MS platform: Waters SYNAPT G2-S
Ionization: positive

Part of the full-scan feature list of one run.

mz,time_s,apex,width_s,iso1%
365.102,299,3.7e2,18,-
697.133,299,3.4e2,14,-
399.142,301,3.6e2,6,-
264.068,301,3.4e2,11,-
217.116,304,1.7e2,17,-
705.073,304,1.7e2,15,-
101.024,304,1.4e2,12,-
519.207,304,1.3e2,10,-
85.011,304,1.3e2,12,-
697.092,306,3.5e2,3,-
697.592,306,1.4e2,16,-
385.058,307,3.7e2,4,-
142.049,307,3.4e2,4,-
125.040,308,2.2e2,3,-
113.966,308,2.3e2,3,-
706.572,309,2.6e2,6,86
187.156,309,2.1e2,11,-
426.569,309,1.8e2,4,-
199.192,309,1.8e2,6,-
343.093,309,1.0e2,4,-
171.162,310,3.6e2,13,-
699.109,310,2.7e2,9,-
715.080,310,1.9e2,6,-
714.086,311,3.6e2,6,-
436.574,311,3.3e2,6,57
365.103,311,3.2e2,8,-
722.068,311,3.2e2,5,-
305.113,311,3.0e2,9,-
717.573,311,2.7e2,3,-
856.124,311,2.5e2,8,-
487.129,311,1.6e2,5,-
126.036,311,2.6e2,3,-
698.606,312,3.3e2,10,-
99.995,312,2.8e2,13,-
338.970,312,2.1e2,6,-
335.576,313,4.4e2,6,-
428.584,313,2.9e2,7,-
599.171,313,2.4e2,8,-
710.097,313,2.0e2,7,-
736.052,313,1.5e2,10,-
698.597,314,3.8e2,8,-
1026.146,314,3.8e2,7,19
524.588,314,3.7e2,6,-
428.592,314,3.4e2,11,-
717.070,314,3.3e2,9,-
706.093,314,2.4e2,6,-
714.078,314,2.3e2,7,-
197.139,314,1.6e2,13,-
128.969,314,1.5e2,18,-
706.079,316,4.6e2,8,32
834.146,316,4.3e2,4,-
183.126,316,3.3e2,10,-
532.568,316,2.6e2,7,-
59.075,316,1.3e2,7,-
689.109,317,2.6e2,11,-
709.590,317,2.1e2,7,-
301.079,317,9.2e1,4,-
219.189,318,1.6e2,8,-
170.141,318,2.5e2,10,-
767.069,318,2.3e2,7,-
728.064,318,2.1e2,6,-
214.967,318,2.1e2,8,-
222.125,319,2.0e2,4,-
688.617,319,3.7e2,8,-
706.574,319,2.4e2,6,-
102.984,320,3.2e2,11,-
239.159,320,1.6e2,5,-
688.602,320,1.5e2,4,-
161.109,320,2.0e2,5,-
158.025,320,1.9e2,4,-
770.083,320,1.4e2,3,-
836.084,321,2.8e2,2,-
338.970,321,1.6e2,4,-
157.988,321,2.0e2,6,-
84.015,321,1.7e2,3,-
133.100,321,1.6e2,9,-
689.118,322,1.7e2,2,-
380.114,322,1.1e2,7,-
122.075,323,1.7e2,7,-
514.096,323,1.7e2,5,88
150.125,324,3.4e2,8,-
198.988,324,1.9e2,7,-
225.170,324,1.9e2,8,-
180.991,324,1.2e2,7,-
513.603,324,4.8e2,3,31
126.036,324,2.9e2,5,-
157.057,324,2.8e2,4,-
698.602,324,1.8e2,5,-
518.179,325,2.5e2,8,-
507.984,325,3.1e2,18,-
341.095,325,2.6e2,3,-
198.170,325,2.2e2,7,-
759.184,325,1.6e2,11,-
335.576,325,1.4e2,3,-
177.139,326,2.2e2,4,-
338.967,326,1.4e2,6,-
130.948,326,1.3e2,8,-
687.601,326,3.8e2,4,-
154.137,326,3.4e2,9,-
517.675,326,2.9e2,14,-
